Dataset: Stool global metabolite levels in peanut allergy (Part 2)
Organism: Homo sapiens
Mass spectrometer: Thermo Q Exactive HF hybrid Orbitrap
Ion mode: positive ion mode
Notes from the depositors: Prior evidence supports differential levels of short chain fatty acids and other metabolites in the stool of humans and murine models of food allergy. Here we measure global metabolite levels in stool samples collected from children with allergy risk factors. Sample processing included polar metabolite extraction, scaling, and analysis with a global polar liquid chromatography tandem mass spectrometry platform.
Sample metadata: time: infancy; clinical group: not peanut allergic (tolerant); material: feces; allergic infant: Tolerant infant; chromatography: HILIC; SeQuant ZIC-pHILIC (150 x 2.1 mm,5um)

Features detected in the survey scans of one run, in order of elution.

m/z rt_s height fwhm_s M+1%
195.0622 205 1.5e5 9 -
305.1859 205 1.4e5 13 -
140.1073 205 1.1e5 7 -
410.2906 205 1.0e5 21 -
203.1393 207 5.0e5 9 -
470.3865 207 4.6e5 16 39
159.1131 207 3.9e5 9 -
393.1507 207 3.6e5 9 -
180.1022 207 3.0e5 24 -
265.1554 207 3.0e5 15 -
343.1649 207 2.9e5 14 -
285.1803 207 2.9e5 10 -
257.1744 207 2.6e5 15 -
498.3154 207 1.8e5 12 -
416.2487 207 1.8e5 14 -
591.5793 207 1.6e5 13 -
420.2798 207 1.5e5 11 -
300.2895 207 1.5e5 49 -
389.2552 207 1.3e5 12 -
203.1180 207 1.3e5 9 -
471.2793 209 5.8e5 14 26
423.3630 209 5.1e5 14 33
220.1002 209 5.1e5 9 -
201.1598 209 4.8e5 9 -
490.2823 209 4.5e5 13 -
316.2234 209 4.2e5 11 -
441.3712 209 4.2e5 20 32
156.1386 209 3.9e5 9 -
291.1951 209 3.4e5 20 22
271.1653 209 2.6e5 13 -
285.1815 209 2.2e5 14 -
484.3616 209 2.0e5 19 40
310.2084 209 1.9e5 20 -
392.3161 209 1.9e5 8 -
486.3415 209 1.4e5 14 -
290.1962 209 1.4e5 21 -
486.3451 209 1.3e5 17 -
458.3100 209 1.3e5 16 -
335.1610 209 1.2e5 9 -
340.2485 209 1.1e5 8 -
